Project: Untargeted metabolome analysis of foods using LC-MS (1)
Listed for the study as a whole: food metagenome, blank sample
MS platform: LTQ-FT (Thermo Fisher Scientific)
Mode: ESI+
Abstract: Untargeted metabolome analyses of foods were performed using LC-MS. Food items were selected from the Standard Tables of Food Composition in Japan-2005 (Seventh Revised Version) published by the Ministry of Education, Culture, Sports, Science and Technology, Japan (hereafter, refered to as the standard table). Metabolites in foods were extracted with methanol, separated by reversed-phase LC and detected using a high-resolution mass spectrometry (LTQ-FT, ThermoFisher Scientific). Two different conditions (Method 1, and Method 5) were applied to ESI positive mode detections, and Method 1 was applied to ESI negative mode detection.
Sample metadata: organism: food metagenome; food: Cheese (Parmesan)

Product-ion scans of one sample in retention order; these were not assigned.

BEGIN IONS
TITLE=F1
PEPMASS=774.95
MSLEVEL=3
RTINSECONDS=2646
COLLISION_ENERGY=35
693.519 100
660.966 6
660.356 4
762.889 4
687.513 3
690.108 2
731.449 2
604.827 2
668.876 2
470.716 2
752.700 2
655.899 1
530.206 1
763.572 1
727.770 1
412.471 1
642.458 1
643.857 1
768.115 1
END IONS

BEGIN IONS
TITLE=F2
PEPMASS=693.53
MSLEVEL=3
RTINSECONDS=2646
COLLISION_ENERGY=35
660.535 100
529.549 46
642.651 43
682.293 38
607.064 37
605.309 33
654.571 31
661.481 31
655.273 29
576.258 25
533.194 23
416.439 23
663.967 23
541.434 20
672.767 19
677.144 18
519.835 14
385.714 13
628.192 13
677.909 12
588.333 12
580.616 11
END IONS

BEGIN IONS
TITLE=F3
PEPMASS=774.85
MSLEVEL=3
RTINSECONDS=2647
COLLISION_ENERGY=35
693.496 100
660.305 5
754.720 5
762.975 4
731.556 3
655.469 3
647.029 3
529.546 2
573.630 2
757.468 2
635.365 2
398.968 2
514.515 1
512.328 1
548.386 1
617.119 1
633.580 1
670.531 1
732.409 1
END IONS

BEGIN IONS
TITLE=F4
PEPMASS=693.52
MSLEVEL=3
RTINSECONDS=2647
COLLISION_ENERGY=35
660.321 100
529.558 36
654.322 22
642.769 20
617.113 20
644.779 18
576.674 17
574.199 15
677.784 11
531.712 10
681.232 10
498.656 9
645.846 9
621.828 9
526.373 8
511.608 7
276.936 6
553.480 6
519.593 6
661.015 6
401.552 5
655.177 5
END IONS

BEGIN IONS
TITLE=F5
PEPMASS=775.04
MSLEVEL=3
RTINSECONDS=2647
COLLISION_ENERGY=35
693.435 100
694.204 11
731.765 8
642.545 4
643.505 3
654.943 3
762.694 2
564.759 2
655.607 2
660.279 2
530.671 2
660.926 2
606.809 2
659.123 2
732.611 1
753.744 1
695.013 1
385.794 1
746.461 1
641.458 1
725.151 1
605.058 1
END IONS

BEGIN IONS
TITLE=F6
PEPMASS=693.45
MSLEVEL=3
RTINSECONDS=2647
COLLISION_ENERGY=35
660.376 100
654.507 63
529.644 34
642.526 25
416.354 19
576.161 17
573.772 15
661.362 13
540.523 13
675.816 12
471.545 10
606.753 10
591.325 9
655.297 9
631.494 8
669.426 8
552.118 8
617.232 8
650.226 7
687.317 7
677.733 7
582.409 7
END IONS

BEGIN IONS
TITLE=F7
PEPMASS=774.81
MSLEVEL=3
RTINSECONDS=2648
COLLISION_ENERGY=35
693.490 100
694.407 4
654.820 3
632.544 3
695.478 2
660.255 2
712.543 2
690.591 1
642.253 1
669.357 1
655.555 1
617.076 1
377.361 1
END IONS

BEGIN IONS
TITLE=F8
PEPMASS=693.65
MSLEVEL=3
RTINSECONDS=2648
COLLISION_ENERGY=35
660.478 100
654.387 80
661.310 27
628.153 24
488.649 22
642.597 20
663.403 16
681.956 16
480.666 15
576.035 14
314.075 14
498.504 14
527.544 13
677.868 13
604.780 11
607.576 11
587.516 10
658.359 10
529.514 9
526.379 9
621.387 9
606.748 9
END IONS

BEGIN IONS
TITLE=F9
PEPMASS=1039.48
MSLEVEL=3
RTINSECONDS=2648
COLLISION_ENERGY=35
975.437 100
1030.358 20
1021.623 10
941.332 10
966.510 8
769.716 8
1015.232 8
833.266 7
976.216 6
923.856 6
919.127 6
1022.500 6
910.997 6
383.244 4
909.870 4
1006.698 4
917.535 4
964.677 4
1010.162 3
337.401 3
1031.086 3
888.650 3
END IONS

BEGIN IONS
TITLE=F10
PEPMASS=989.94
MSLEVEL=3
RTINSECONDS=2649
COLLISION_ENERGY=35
925.943 100
916.853 15
833.264 14
959.959 9
895.844 7
971.824 5
860.161 5
842.359 5
981.234 5
770.714 4
951.251 3
869.790 3
880.337 3
917.771 3
973.153 3
980.537 2
966.417 2
470.276 2
642.725 2
797.245 2
670.157 2
625.744 2
END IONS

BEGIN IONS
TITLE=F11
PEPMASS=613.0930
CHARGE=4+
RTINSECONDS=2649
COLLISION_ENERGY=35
774.927 100
693.540 50
732.010 34
719.735 23
776.396 18
768.589 17
604.869 14
660.592 12
529.468 9
1999.286 9
731.188 9
769.248 8
770.665 8
1971.803 8
904.721 8
711.122 7
725.573 7
642.651 7
840.639 7
1997.135 6
896.291 6
1986.215 6
END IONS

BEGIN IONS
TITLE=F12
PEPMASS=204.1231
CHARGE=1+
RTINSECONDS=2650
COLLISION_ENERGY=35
185.913 100
157.978 47
END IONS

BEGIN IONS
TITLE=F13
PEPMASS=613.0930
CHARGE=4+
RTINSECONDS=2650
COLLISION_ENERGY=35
693.649 100
775.119 92
774.519 48
732.086 37
731.353 31
768.886 27
840.708 26
1995.536 22
660.293 22
776.279 21
719.450 21
604.756 19
1979.994 18
720.161 15
1984.165 14
1989.452 14
896.236 14
711.225 14
904.822 13
1986.317 12
1998.117 12
778.220 12
END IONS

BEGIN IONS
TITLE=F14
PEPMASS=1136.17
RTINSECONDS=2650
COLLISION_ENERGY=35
1095.315 100
1058.541 34
1091.211 31
773.811 29
1097.126 25
1080.360 24
1119.224 24
1112.591 13
1111.564 13
995.083 11
1100.879 10
952.549 10
966.482 8
1026.503 8
979.474 8
1055.096 7
1117.663 7
924.030 7
957.985 7
1045.727 7
855.623 6
940.560 6
END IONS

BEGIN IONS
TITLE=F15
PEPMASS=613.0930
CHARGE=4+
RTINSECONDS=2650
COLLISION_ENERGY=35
774.848 100
693.514 70
1981.724 60
1940.116 53
1960.104 49
731.821 48
1981.030 42
1997.953 39
1996.865 37
1940.789 30
1962.527 27
1998.916 23
1823.192 21
719.650 21
1980.084 20
1952.143 19
1973.982 18
775.991 16
1983.607 16
1986.958 16
1912.935 15
660.437 15
END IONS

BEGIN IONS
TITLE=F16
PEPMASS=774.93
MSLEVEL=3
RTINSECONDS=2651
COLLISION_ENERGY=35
693.486 100
694.329 17
757.326 4
529.671 3
762.802 3
416.623 2
697.489 2
643.010 2
575.916 2
653.500 2
706.537 2
695.322 2
480.105 2
661.246 2
658.307 2
619.669 2
696.193 1
718.435 1
441.590 1
760.365 1
507.968 1
660.132 1
END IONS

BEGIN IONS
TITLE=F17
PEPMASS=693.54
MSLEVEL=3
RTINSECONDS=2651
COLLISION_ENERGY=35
660.306 100
607.317 86
654.904 67
655.506 60
683.746 57
677.179 42
468.531 39
616.080 32
576.094 29
484.115 29
661.066 28
244.277 23
659.197 21
377.075 19
401.050 18
500.064 15
519.904 15
617.502 15
451.507 15
507.323 14
450.448 14
518.339 11
END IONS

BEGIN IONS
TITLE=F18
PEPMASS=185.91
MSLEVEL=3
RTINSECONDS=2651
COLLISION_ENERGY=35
158.069 100
END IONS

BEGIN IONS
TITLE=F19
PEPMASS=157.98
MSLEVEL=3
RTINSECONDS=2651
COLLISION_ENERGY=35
85.957 100
101.884 77
89.928 8
73.826 2
73.193 1
END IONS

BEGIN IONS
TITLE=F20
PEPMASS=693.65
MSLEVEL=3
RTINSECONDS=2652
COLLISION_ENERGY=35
660.373 100
654.663 31
642.691 25
529.585 24
399.531 15
450.337 14
513.307 13
627.811 12
626.519 12
453.442 12
661.111 11
649.592 9
416.306 9
321.867 8
498.451 8
601.047 8
540.319 8
663.012 8
658.363 7
474.950 7
402.278 7
682.352 7
END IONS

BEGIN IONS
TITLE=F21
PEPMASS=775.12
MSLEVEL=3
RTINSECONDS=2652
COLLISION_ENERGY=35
693.517 100
732.004 9
661.052 7
694.160 7
720.167 5
573.918 4
655.002 4
687.699 4
642.791 3
441.245 3
606.364 3
660.371 2
529.536 2
507.311 2
726.425 2
762.840 2
512.645 2
377.001 2
669.002 2
670.401 1
753.561 1
588.472 1
END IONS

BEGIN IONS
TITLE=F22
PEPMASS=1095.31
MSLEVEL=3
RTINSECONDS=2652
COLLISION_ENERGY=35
990.204 100
1053.947 48
802.172 37
1059.998 34
949.456 18
END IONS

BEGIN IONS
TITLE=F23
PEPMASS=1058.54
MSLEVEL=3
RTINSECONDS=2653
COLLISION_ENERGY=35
984.753 100
974.867 39
455.124 13
507.229 12
END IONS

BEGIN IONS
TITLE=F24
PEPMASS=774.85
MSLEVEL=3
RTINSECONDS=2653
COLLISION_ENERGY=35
693.533 100
660.732 12
687.538 12
642.585 3
654.610 3
753.916 3
753.196 3
681.258 2
735.801 2
758.502 2
380.227 2
711.896 2
530.550 2
534.464 2
423.575 2
682.322 1
617.382 1
643.799 1
470.227 1
574.315 1
395.337 1
588.515 1
END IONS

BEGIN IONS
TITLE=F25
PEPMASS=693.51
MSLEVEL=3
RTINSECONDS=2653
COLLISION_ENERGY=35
660.536 100
654.900 51
526.963 22
669.578 19
628.137 18
581.308 17
483.989 17
519.394 17
589.884 16
242.349 16
508.366 15
383.447 15
642.554 13
530.449 13
225.223 13
376.983 9
619.598 8
674.823 8
683.300 7
278.106 7
663.045 6
651.511 6
END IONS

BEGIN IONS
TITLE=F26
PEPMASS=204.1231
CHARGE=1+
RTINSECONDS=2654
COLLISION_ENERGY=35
185.935 100
157.995 52
END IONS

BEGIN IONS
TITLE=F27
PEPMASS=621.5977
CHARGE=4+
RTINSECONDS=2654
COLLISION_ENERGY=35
757.570 100
568.445 99
1979.355 10
1982.732 9
1995.066 5
593.239 4
1912.452 4
1996.034 3
1976.843 3
1975.748 3
762.809 3
1963.003 3
1988.900 3
1956.784 3
1978.085 3
569.247 2
1990.579 2
1954.865 2
1891.176 2
1992.235 2
1953.445 2
1940.093 2
END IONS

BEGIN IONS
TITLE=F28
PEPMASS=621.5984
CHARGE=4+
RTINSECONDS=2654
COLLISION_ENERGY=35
568.486 100
757.626 100
1999.327 14
1990.180 10
1988.731 8
593.296 5
1991.752 5
1989.449 4
1898.458 3
1943.445 3
725.266 3
1959.984 3
1955.592 3
1930.455 3
1987.102 3
1991.067 3
762.681 2
1968.824 2
1974.412 2
215.044 1
569.437 1
751.610 1
END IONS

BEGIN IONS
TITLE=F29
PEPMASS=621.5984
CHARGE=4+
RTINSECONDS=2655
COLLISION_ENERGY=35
757.491 100
568.396 96
1945.513 9
1998.914 7
1997.014 6
1874.959 6
593.269 5
1979.566 5
1902.435 5
1968.270 5
1936.180 5
1983.013 4
762.656 3
725.105 3
1914.514 3
1985.472 3
1952.674 2
1940.086 2
758.860 2
1991.050 2
1997.914 2
1953.965 2
END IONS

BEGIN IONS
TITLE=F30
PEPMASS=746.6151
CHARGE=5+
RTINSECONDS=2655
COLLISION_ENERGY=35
1998.951 100
703.350 84
1952.135 72
1942.549 71
937.518 70
913.903 61
685.618 52
1907.320 49
1996.325 48
880.939 44
920.554 44
1961.983 43
1966.458 42
1981.468 31
1991.824 26
831.883 25
1949.355 25
1967.795 24
660.676 23
1990.579 20
1943.741 19
1898.874 19
END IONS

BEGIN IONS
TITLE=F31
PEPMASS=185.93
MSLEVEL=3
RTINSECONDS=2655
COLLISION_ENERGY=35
157.977 100
END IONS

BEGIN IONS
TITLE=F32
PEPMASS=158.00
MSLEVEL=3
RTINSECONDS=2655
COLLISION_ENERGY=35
86.013 100
101.867 80
89.937 7
73.396 4
END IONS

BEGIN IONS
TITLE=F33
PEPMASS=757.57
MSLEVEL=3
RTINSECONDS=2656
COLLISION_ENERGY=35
697.216 100
691.247 30
668.981 16
746.103 15
745.244 12
703.209 9
737.040 6
310.315 6
526.510 6
639.619 5
685.736 5
648.691 5
654.283 5
541.092 5
698.006 4
659.963 4
708.969 4
655.317 3
707.568 3
719.282 3
469.788 3
652.759 3
END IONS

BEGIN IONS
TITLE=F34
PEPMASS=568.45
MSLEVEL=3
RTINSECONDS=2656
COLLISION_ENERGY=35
523.132 100
470.130 26
531.504 20
359.968 17
373.971 12
518.588 11
527.579 10
484.115 9
519.190 9
489.805 7
559.313 6
553.029 6
398.513 6
193.282 5
497.646 4
540.709 4
526.159 4
474.821 3
370.654 3
317.451 3
310.192 3
368.421 3
END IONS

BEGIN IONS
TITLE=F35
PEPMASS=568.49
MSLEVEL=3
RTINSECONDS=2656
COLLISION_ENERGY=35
523.134 100
559.608 21
359.813 16
435.937 11
373.818 11
531.573 11
527.564 10
526.578 10
518.708 9
557.279 7
470.117 7
489.937 6
540.749 5
467.489 5
388.757 4
303.873 4
525.234 4
505.395 3
508.990 3
483.909 3
492.742 3
310.198 3
END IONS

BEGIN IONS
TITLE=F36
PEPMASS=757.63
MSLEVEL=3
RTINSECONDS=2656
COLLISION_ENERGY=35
697.191 100
691.003 18
745.636 12
691.717 11
698.124 10
702.850 8
743.472 8
654.369 6
703.544 6
668.884 5
725.610 5
737.682 4
685.268 4
746.518 4
310.394 4
526.555 4
311.350 4
596.097 3
717.240 3
604.923 3
741.564 3
708.971 3
END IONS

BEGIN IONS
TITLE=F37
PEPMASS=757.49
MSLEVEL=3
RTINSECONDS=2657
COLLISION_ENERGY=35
696.978 100
691.274 21
703.418 14
745.325 12
746.060 9
470.083 7
605.160 5
702.791 5
654.208 4
716.895 4
725.635 4
531.594 4
707.539 3
747.452 3
679.933 3
734.952 3
668.862 3
685.406 3
708.776 2
596.192 2
681.242 2
310.202 2
END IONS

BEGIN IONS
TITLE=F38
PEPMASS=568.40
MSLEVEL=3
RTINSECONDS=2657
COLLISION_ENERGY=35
523.017 100
359.907 26
531.586 19
526.555 12
527.582 11
469.948 9
540.564 8
518.780 7
374.156 6
483.762 6
311.346 5
523.682 5
557.165 4
552.912 4
435.451 4
388.335 3
489.664 3
545.593 3
441.310 3
559.323 3
310.076 3
317.481 2
END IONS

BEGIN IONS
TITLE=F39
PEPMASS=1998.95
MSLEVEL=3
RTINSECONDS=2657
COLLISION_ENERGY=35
1991.665 100
1992.894 37
1973.441 35
1974.273 27
1958.531 20
1937.712 20
1986.683 19
1971.493 17
1878.309 16
1949.752 16
1995.370 15
1988.357 14
1983.416 13
1942.826 13
1948.050 12
1902.508 10
1950.534 10
1966.257 10
1967.520 9
1917.490 9
1883.274 8
1908.663 7
END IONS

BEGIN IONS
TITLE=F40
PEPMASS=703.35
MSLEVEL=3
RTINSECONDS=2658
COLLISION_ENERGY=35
616.900 100
671.082 60
685.519 57
589.217 21
218.296 10
END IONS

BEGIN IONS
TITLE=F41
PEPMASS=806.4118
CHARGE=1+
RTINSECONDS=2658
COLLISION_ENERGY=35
489.263 100
562.404 41
560.315 26
245.170 19
534.378 9
788.418 7
392.299 4
659.336 4
420.213 2
491.343 2
544.311 2
463.173 2
316.161 1
714.151 1
349.257 1
END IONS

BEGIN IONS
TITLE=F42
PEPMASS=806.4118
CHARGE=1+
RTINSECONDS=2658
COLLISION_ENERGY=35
489.291 100
562.349 34
560.318 27
490.274 23
245.209 18
563.387 14
561.564 11
534.299 8
788.481 4
659.391 4
392.371 3
246.243 3
491.293 3
535.366 2
420.229 2
660.516 2
789.516 2
315.997 1
415.217 1
END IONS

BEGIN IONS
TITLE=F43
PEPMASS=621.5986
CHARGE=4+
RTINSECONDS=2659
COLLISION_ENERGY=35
757.591 100
568.469 91
1996.958 12
1971.058 6
1911.713 4
593.265 4
1976.739 3
1998.064 3
762.798 3
1993.556 3
1920.270 3
1982.469 2
1901.422 2
1889.872 2
1985.285 2
1987.329 2
569.396 2
725.309 2
1986.395 1
1768.769 1
1953.552 1
1979.273 1
END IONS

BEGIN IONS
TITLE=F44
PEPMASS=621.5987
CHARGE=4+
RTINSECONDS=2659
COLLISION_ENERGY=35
568.493 100
757.712 94
1974.201 13
757.101 10
1951.315 5
1993.532 4
1941.342 4
1986.130 4
1991.203 3
1997.263 3
762.697 3
1967.637 3
593.318 3
1973.062 3
725.299 2
1959.577 2
1966.396 2
1987.837 2
1997.938 2
1932.591 2
1992.628 2
1995.009 2
END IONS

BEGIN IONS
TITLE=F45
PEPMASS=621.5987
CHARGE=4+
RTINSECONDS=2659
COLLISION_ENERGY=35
568.370 100
757.455 100
1946.053 26
1975.928 9
1983.827 5
1974.147 4
593.206 4
1997.866 4
1953.772 4
1995.139 4
1917.405 3
762.798 3
1988.734 3
1919.911 3
1985.364 3
1930.214 2
725.287 2
1961.552 2
1963.722 2
1976.810 2
1991.756 2
1990.848 2
END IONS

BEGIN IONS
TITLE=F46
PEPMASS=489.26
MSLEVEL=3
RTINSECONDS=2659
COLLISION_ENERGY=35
245.126 100
392.019 2
469.037 1
END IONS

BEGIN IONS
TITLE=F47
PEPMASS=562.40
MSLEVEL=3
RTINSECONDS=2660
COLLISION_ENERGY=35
534.323 100
491.241 31
463.216 18
544.521 16
392.206 12
517.361 11
420.241 11
262.212 10
489.321 8
245.141 7
316.228 6
475.156 5
298.447 5
318.248 3
387.282 3
443.203 3
349.158 3
492.935 3
415.327 2
346.926 2
273.009 2
435.198 2
END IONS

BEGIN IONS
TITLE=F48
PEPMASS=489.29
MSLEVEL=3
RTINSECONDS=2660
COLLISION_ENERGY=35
245.178 100
342.282 2
392.297 1
END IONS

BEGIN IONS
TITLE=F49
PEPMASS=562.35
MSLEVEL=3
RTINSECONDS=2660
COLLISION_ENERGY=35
534.415 100
491.240 40
463.167 33
544.330 21
420.211 16
392.221 15
517.287 9
415.198 9
465.302 8
262.172 8
298.200 7
318.242 6
316.291 5
435.202 4
349.276 4
493.639 3
245.021 3
489.456 3
475.122 3
443.478 3
418.350 2
437.334 2
END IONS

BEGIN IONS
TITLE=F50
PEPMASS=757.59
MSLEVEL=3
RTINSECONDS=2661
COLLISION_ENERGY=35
696.980 100
697.655 22
691.297 18
703.192 13
745.518 13
669.410 10
310.254 8
605.026 8
746.914 6
531.525 4
707.683 4
470.143 4
573.918 3
711.982 3
725.894 3
596.066 3
432.508 3
654.707 2
639.192 2
739.267 2
615.582 2
596.728 2
END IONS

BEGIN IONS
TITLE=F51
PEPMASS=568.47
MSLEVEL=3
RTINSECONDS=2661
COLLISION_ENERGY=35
523.088 100
359.874 26
527.403 17
531.433 9
518.718 9
469.881 7
373.903 6
432.633 5
526.281 5
509.707 5
435.779 5
559.234 4
532.050 4
484.002 4
475.217 4
540.442 4
523.887 4
484.962 4
511.352 3
303.685 3
489.748 3
470.570 3
END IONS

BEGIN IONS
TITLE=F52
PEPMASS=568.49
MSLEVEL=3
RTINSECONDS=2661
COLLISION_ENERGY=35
523.158 100
359.896 35
527.494 26
531.811 16
469.973 15
559.487 15
540.476 11
483.987 10
524.026 9
467.616 8
519.219 7
310.258 6
360.868 6
505.576 5
431.983 5
508.824 4
528.386 4
470.772 4
410.997 3
489.047 3
513.500 3
373.875 3
END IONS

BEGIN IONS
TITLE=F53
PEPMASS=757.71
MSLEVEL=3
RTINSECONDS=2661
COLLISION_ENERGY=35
697.249 100
745.766 17
691.219 12
703.109 10
669.175 7
708.635 6
703.869 6
726.482 4
531.394 4
692.143 4
310.338 4
685.542 4
526.383 3
707.553 3
605.173 3
742.526 3
747.541 2
441.358 2
660.342 2
740.164 2
737.124 2
624.754 2
END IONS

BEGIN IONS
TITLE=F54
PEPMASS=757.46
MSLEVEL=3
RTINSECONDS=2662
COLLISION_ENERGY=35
697.071 100
745.498 13
690.965 12
703.013 11
685.238 10
725.744 6
708.789 5
707.492 5
691.791 5
668.964 4
697.781 4
605.171 4
746.393 3
660.726 3
740.452 3
484.009 3
737.440 3
531.462 3
526.309 3
591.372 2
669.674 2
310.247 2
END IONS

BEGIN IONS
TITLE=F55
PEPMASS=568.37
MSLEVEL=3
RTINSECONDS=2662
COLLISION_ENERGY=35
523.092 100
531.672 23
527.573 18
526.381 16
518.788 10
359.840 9
470.085 9
559.377 6
360.498 5
373.949 5
557.176 5
551.537 5
484.447 5
317.211 5
524.332 4
546.498 4
489.734 4
375.899 3
410.944 3
388.552 3
483.790 3
535.365 3
END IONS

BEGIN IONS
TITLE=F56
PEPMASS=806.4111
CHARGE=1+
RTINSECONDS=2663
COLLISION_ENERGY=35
489.261 100
562.323 46
560.347 27
245.130 20
534.259 9
788.420 6
659.500 4
392.260 3
420.339 3
463.260 2
491.282 1
316.077 1
544.268 1
END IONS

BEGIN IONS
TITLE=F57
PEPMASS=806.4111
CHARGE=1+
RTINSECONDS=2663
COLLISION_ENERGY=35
489.259 100
562.341 33
560.320 22
245.104 22
490.308 20
563.283 12
534.317 7
561.451 7
788.502 4
420.339 3
392.333 3
659.361 3
789.438 2
535.295 2
246.212 2
463.229 2
491.353 1
660.418 1
415.261 1
END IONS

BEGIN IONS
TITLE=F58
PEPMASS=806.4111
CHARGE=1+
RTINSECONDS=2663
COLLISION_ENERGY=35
490.268 100
489.275 79
563.390 41
491.358 33
561.397 31
562.464 27
245.088 22
564.341 16
560.505 13
246.216 11
535.373 9
789.514 7
660.448 6
534.497 6
790.430 4
392.288 4
536.496 4
661.408 3
393.359 3
247.251 3
317.387 2
464.241 2
END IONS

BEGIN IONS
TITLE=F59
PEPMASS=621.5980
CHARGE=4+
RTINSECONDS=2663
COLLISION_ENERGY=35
757.599 100
568.420 88
1990.101 24
1922.616 7
1952.819 6
1983.997 4
593.285 4
1982.691 4
1969.079 4
1988.781 3
762.763 3
1908.988 3
1923.582 2
1977.781 2
1974.496 2
1991.190 2
1965.571 1
1926.666 1
1988.010 1
1998.430 1
1903.082 1
1910.778 1
END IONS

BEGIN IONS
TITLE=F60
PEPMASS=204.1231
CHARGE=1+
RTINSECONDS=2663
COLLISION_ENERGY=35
185.898 100
157.949 50
132.028 1
END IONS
